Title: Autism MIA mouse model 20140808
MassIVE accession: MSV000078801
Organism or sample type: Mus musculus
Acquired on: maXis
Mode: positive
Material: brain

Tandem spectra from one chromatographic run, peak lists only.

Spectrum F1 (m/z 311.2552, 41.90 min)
#m/z (Th),rel_int
221.113,0.32
251.118,0.17
251.154,0.37
308.299,0.13
309.135,0.30
309.235,0.31
311.258,1.00

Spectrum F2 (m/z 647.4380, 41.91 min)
#m/z (Th),rel_int
173.147,0.78
308.180,0.82
310.201,1.00
375.224,0.86
398.183,0.89
401.164,0.75
401.758,0.89
417.749,0.94
467.310,0.80
644.386,0.75

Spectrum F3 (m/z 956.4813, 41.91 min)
#m/z (Th),rel_int
146.990,0.37
569.447,0.48
693.437,0.50
696.462,0.33
752.506,0.83
753.516,1.00
754.539,0.77
782.029,0.41
820.505,0.37
954.517,0.36

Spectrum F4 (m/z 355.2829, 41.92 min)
#m/z (Th),rel_int
109.110,0.07
163.151,0.05
185.964,0.05
265.250,0.05
266.247,0.06
322.330,0.07
323.116,0.07
353.203,0.05
353.259,0.12
355.282,1.00

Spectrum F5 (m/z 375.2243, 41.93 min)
#m/z (Th),rel_int
263.283,0.15
284.284,0.16
286.821,0.14
318.195,0.16
334.135,0.20
345.997,0.19
348.153,0.14
372.173,0.20
373.237,0.15
375.227,1.00

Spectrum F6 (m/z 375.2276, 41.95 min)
#m/z (Th),rel_int
252.011,0.19
310.079,0.15
372.299,0.06
372.388,0.12
373.182,0.15
375.224,1.00

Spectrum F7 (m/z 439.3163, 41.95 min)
#m/z (Th),rel_int
95.092,0.23
133.060,0.26
135.019,0.23
270.315,0.23
327.229,0.22
375.226,0.22
375.237,0.26
415.407,0.21
437.357,0.23
439.313,1.00

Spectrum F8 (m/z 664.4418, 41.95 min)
#m/z (Th),rel_int
183.098,0.23
203.173,0.25
216.136,0.25
258.156,0.24
295.209,0.23
384.764,0.28
385.252,0.24
543.450,0.24
662.519,0.26
664.445,1.00

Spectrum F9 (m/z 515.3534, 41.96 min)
#m/z (Th),rel_int
68.924,0.35
107.045,0.37
173.081,0.36
303.136,0.37
376.235,0.38
377.211,0.40
379.296,0.67
513.344,0.44
513.399,0.38
515.355,1.00

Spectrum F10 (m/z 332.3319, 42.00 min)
#m/z (Th),rel_int
121.100,0.78
129.990,0.80
161.131,0.80
167.992,0.69
180.102,0.71
187.150,0.86
200.151,1.00
205.218,0.84
240.268,0.73
313.256,1.00

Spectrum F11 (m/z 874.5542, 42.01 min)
#m/z (Th),rel_int
125.000,0.49
146.983,1.00
185.081,0.44
354.174,0.57
751.528,0.42
804.550,0.42
810.586,0.58
871.587,0.49
872.564,0.62
874.567,0.66

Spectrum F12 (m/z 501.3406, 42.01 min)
#m/z (Th),rel_int
147.130,0.60
214.115,0.69
221.098,0.68
320.783,0.65
420.285,0.82
424.437,0.62
457.319,0.65
460.667,0.83
499.259,0.74
499.365,1.00

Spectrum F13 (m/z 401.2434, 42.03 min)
#m/z (Th),rel_int
66.954,0.25
157.097,0.17
311.309,0.19
371.249,0.28
372.299,0.20
388.258,0.18
399.213,0.29
399.249,0.21
399.311,0.77
401.241,1.00

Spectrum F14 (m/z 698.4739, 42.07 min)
#m/z (Th),rel_int
117.090,0.29
146.983,0.58
184.073,0.49
277.180,0.28
285.236,0.32
308.672,0.30
341.717,0.27
515.402,0.37
516.453,0.34
698.473,1.00

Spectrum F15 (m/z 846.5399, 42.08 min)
#m/z (Th),rel_int
146.983,0.46
184.072,1.00
355.901,0.27
405.252,0.27
598.478,0.27
663.493,0.30
666.607,0.27
778.550,0.28
842.593,0.29
844.623,0.27

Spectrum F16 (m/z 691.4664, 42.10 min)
#m/z (Th),rel_int
158.966,0.38
177.116,0.44
293.936,0.37
324.193,0.42
547.588,0.37
549.494,0.51
687.459,0.50
687.951,0.57
689.533,0.38
691.463,1.00

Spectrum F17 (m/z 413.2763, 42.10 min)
#m/z (Th),rel_int
149.063,0.39
301.131,0.32
326.988,0.31
352.306,0.30
372.771,0.21
377.319,0.25
386.357,0.20
410.248,0.32
411.173,0.28
413.272,1.00

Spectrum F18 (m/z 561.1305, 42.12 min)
#m/z (Th),rel_int
135.011,0.16
298.065,0.15
514.625,0.13
526.349,0.16
558.479,0.16
559.133,1.00
559.205,0.17
559.383,0.58
559.485,0.22
561.130,0.48

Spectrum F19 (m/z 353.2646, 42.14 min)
#m/z (Th),rel_int
101.086,0.56
112.099,0.48
171.133,0.37
175.107,0.53
214.802,0.42
285.099,0.54
322.277,0.58
332.164,0.36
351.133,0.56
353.260,1.00

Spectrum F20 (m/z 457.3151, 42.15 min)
#m/z (Th),rel_int
199.126,0.16
301.159,0.19
325.157,0.18
357.242,0.18
413.258,0.20
425.326,0.17
426.348,0.18
454.326,0.16
455.307,0.47
457.309,1.00

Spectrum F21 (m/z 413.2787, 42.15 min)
#m/z (Th),rel_int
124.167,0.31
177.115,0.31
233.211,0.35
244.187,0.30
249.156,0.34
301.139,0.28
302.185,0.30
410.385,0.31
411.235,0.32
413.278,1.00

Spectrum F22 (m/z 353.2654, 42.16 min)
#m/z (Th),rel_int
256.077,0.11
267.924,0.10
313.228,0.16
313.925,0.02
331.284,0.13
339.305,0.11
351.198,0.09
351.284,0.12
353.267,1.00

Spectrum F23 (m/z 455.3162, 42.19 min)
#m/z (Th),rel_int
149.133,0.66
194.077,0.77
270.324,0.80
353.262,0.66
411.320,0.57
413.173,0.74
414.249,0.62
437.422,0.85
453.346,1.00
455.317,0.94

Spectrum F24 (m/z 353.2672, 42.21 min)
#m/z (Th),rel_int
109.100,0.06
170.156,0.05
171.093,0.05
188.212,0.05
262.145,0.06
265.267,0.05
301.048,0.05
306.249,0.05
351.156,0.05
353.266,1.00

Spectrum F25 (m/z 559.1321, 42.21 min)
#m/z (Th),rel_int
174.139,0.06
228.948,0.05
240.910,0.04
276.006,0.05
312.284,0.05
359.903,0.05
387.697,0.05
497.182,0.05
557.435,0.05
559.131,1.00

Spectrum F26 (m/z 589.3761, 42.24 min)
#m/z (Th),rel_int
261.122,0.29
300.200,0.30
353.272,0.56
432.374,0.28
455.325,0.32
587.360,0.29
587.410,0.43
587.445,0.40
587.537,0.39
589.369,1.00

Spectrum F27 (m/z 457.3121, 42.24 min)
#m/z (Th),rel_int
129.988,0.54
177.109,0.38
180.085,0.31
183.086,0.33
185.102,0.31
194.078,0.33
212.073,0.34
411.948,0.33
455.306,0.90
457.312,1.00

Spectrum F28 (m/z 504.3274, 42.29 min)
#m/z (Th),rel_int
89.866,0.39
130.049,0.35
195.002,0.28
195.027,0.33
383.263,0.41
445.229,0.28
501.340,0.50
501.403,0.33
501.439,0.36
504.325,1.00

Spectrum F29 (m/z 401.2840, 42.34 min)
#m/z (Th),rel_int
84.877,0.19
116.012,0.19
238.251,0.25
256.204,0.20
259.896,0.23
292.257,0.17
298.261,0.35
381.333,0.20
384.342,0.16
401.280,1.00

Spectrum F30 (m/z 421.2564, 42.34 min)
#m/z (Th),rel_int
90.988,0.08
116.023,0.07
187.943,0.08
222.191,0.07
277.979,0.07
353.267,1.00
354.200,0.07
354.271,0.28
375.245,0.11
419.308,0.08

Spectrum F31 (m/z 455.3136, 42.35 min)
#m/z (Th),rel_int
169.063,0.89
185.089,0.89
195.083,0.94
196.098,0.89
197.052,0.94
212.114,1.00
222.114,1.00
276.092,0.98
453.328,0.92
455.308,0.96

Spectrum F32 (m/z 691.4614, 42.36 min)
#m/z (Th),rel_int
158.973,0.25
184.073,0.36
191.128,0.29
231.144,0.25
292.179,0.28
323.845,0.29
382.232,0.24
460.266,0.25
689.520,0.40
691.461,1.00

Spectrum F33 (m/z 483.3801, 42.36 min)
#m/z (Th),rel_int
150.975,0.55
245.771,0.63
263.099,0.71
437.247,0.52
444.148,0.49
444.684,0.41
480.314,0.53
481.305,0.66
481.363,1.00
483.378,0.88

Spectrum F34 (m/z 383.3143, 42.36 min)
#m/z (Th),rel_int
171.065,0.37
183.130,0.41
212.074,0.48
215.152,0.39
352.194,0.27
364.312,0.24
367.339,0.54
381.001,0.34
381.289,0.45
383.310,1.00

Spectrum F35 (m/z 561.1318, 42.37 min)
#m/z (Th),rel_int
226.949,0.15
247.823,0.16
273.771,0.16
342.275,0.13
391.324,0.13
476.888,0.12
498.430,0.16
559.134,0.40
559.382,1.00
561.126,0.17

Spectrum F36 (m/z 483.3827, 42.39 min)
#m/z (Th),rel_int
237.113,0.36
353.261,0.24
377.310,0.29
429.308,0.41
441.305,0.42
447.140,0.25
481.235,0.25
481.274,0.38
481.368,0.24
483.378,1.00

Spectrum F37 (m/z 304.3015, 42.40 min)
#m/z (Th),rel_int
91.052,0.47
132.066,0.58
137.013,0.59
169.045,0.62
212.235,1.00
238.073,0.49
247.206,0.49
264.157,0.55
280.940,0.45
287.241,0.58

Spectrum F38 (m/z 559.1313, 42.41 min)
#m/z (Th),rel_int
158.965,0.46
226.951,0.33
330.256,0.34
339.165,0.34
346.203,0.38
404.296,0.37
455.232,0.38
524.468,0.32
557.415,0.59
559.125,1.00

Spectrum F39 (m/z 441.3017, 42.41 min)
#m/z (Th),rel_int
316.169,0.28
327.397,0.34
371.179,0.31
372.175,0.36
393.143,0.26
407.296,0.35
438.292,0.40
438.382,0.44
439.301,0.32
441.304,1.00

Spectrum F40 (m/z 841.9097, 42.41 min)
#m/z (Th),rel_int
146.981,0.41
184.072,1.00
351.246,0.33
498.837,0.38
615.387,0.36
719.451,0.28
780.550,0.36
787.493,0.29
837.595,0.35
838.542,0.61

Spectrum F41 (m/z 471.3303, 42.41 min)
#m/z (Th),rel_int
90.974,0.22
259.114,0.23
370.937,0.37
404.196,0.25
438.274,0.22
468.363,0.28
469.303,0.25
469.371,0.39
469.402,0.30
471.331,1.00

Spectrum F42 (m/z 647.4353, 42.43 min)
#m/z (Th),rel_int
98.980,0.19
191.121,0.19
201.126,0.20
209.137,0.25
282.195,0.24
352.971,0.29
643.936,0.21
644.281,0.20
645.740,0.20
647.438,1.00

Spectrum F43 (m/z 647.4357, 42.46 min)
#m/z (Th),rel_int
133.097,0.16
177.104,0.18
273.189,0.15
319.950,0.17
498.657,0.22
632.500,0.16
643.427,0.27
643.930,0.17
645.491,0.34
647.434,1.00

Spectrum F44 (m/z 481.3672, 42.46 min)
#m/z (Th),rel_int
234.038,0.70
256.233,0.74
278.105,0.67
377.860,0.79
389.832,0.67
439.117,0.79
441.293,1.00
451.364,0.72
479.327,0.60
479.361,0.88

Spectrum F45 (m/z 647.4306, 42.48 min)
#m/z (Th),rel_int
175.009,0.17
202.116,0.15
233.159,0.19
246.160,0.16
345.704,0.19
357.700,0.15
367.369,0.21
527.323,0.16
644.422,0.17
647.435,1.00

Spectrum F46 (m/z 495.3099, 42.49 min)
#m/z (Th),rel_int
225.146,0.53
226.952,1.00
288.148,0.92
368.983,0.69
404.160,0.65
453.279,0.55
455.122,0.68
456.332,0.82
492.295,0.92
493.255,0.56

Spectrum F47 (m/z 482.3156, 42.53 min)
#m/z (Th),rel_int
205.147,0.39
211.972,0.38
223.850,0.40
413.294,0.38
425.235,0.35
439.307,0.63
453.369,0.55
480.360,0.45
480.486,0.37
482.311,1.00

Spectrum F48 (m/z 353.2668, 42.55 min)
#m/z (Th),rel_int
165.133,0.20
197.831,0.19
246.997,0.21
291.245,0.21
293.176,0.20
336.348,0.29
351.179,0.21
351.224,1.00
351.286,0.25
353.262,0.64

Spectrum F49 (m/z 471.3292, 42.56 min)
#m/z (Th),rel_int
137.009,0.77
172.112,0.88
202.128,0.68
221.140,1.00
298.229,0.75
384.241,0.82
411.235,0.81
430.154,0.91
448.247,0.88
469.284,0.77

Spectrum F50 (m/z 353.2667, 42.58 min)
#m/z (Th),rel_int
181.170,0.15
210.126,0.11
287.214,0.10
314.290,0.09
338.333,0.14
340.188,0.10
351.145,0.13
351.223,1.00
351.269,0.12
353.263,0.44

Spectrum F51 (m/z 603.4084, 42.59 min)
#m/z (Th),rel_int
105.079,0.26
135.113,0.24
161.115,0.23
165.100,0.25
243.022,0.22
385.270,0.30
497.763,0.26
515.432,0.23
601.467,0.44
603.407,1.00

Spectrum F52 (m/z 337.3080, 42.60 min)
#m/z (Th),rel_int
135.001,0.25
136.079,0.18
156.109,0.27
184.169,0.18
268.268,0.17
307.245,0.18
335.222,0.21
335.260,0.20
335.294,0.18
337.310,1.00

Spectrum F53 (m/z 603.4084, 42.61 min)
#m/z (Th),rel_int
135.088,0.20
146.123,0.25
213.013,0.22
241.830,0.22
461.913,0.20
527.724,0.20
601.359,0.25
601.405,0.22
601.482,0.28
603.405,1.00

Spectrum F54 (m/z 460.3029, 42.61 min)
#m/z (Th),rel_int
93.078,0.32
133.098,0.36
333.248,0.27
351.193,0.29
419.289,0.28
443.304,0.30
443.359,0.34
457.316,0.48
457.353,0.34
460.304,1.00

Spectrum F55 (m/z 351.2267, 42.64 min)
#m/z (Th),rel_int
70.072,0.17
95.081,0.17
117.991,0.19
122.102,0.18
146.903,0.18
331.175,0.19
339.191,0.19
349.179,0.29
349.281,0.18
351.227,1.00

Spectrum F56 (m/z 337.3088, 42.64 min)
#m/z (Th),rel_int
104.965,0.33
135.998,0.31
168.203,0.41
197.205,0.34
212.247,0.45
230.139,0.33
264.104,0.27
335.157,0.27
335.208,0.26
337.314,1.00

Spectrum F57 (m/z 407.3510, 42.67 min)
#m/z (Th),rel_int
150.097,0.50
221.176,0.64
222.170,0.45
236.151,0.82
256.102,0.44
266.176,0.50
337.308,0.58
362.297,0.90
405.341,0.84
407.347,1.00

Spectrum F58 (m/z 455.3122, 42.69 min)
#m/z (Th),rel_int
142.989,0.13
365.432,0.13
369.266,0.15
394.272,0.16
416.197,0.13
438.479,0.11
449.198,0.14
452.272,0.11
453.351,0.16
455.309,1.00

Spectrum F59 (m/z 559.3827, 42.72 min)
#m/z (Th),rel_int
135.007,0.15
174.131,0.15
200.993,0.15
202.992,0.14
249.985,0.15
349.140,0.16
460.816,0.15
555.841,0.17
557.356,0.17
559.380,1.00

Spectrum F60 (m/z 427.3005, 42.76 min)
#m/z (Th),rel_int
116.034,0.54
141.900,0.46
225.149,0.42
226.958,0.37
278.290,0.49
287.973,0.44
397.798,0.47
425.205,0.40
425.339,0.37
427.300,1.00
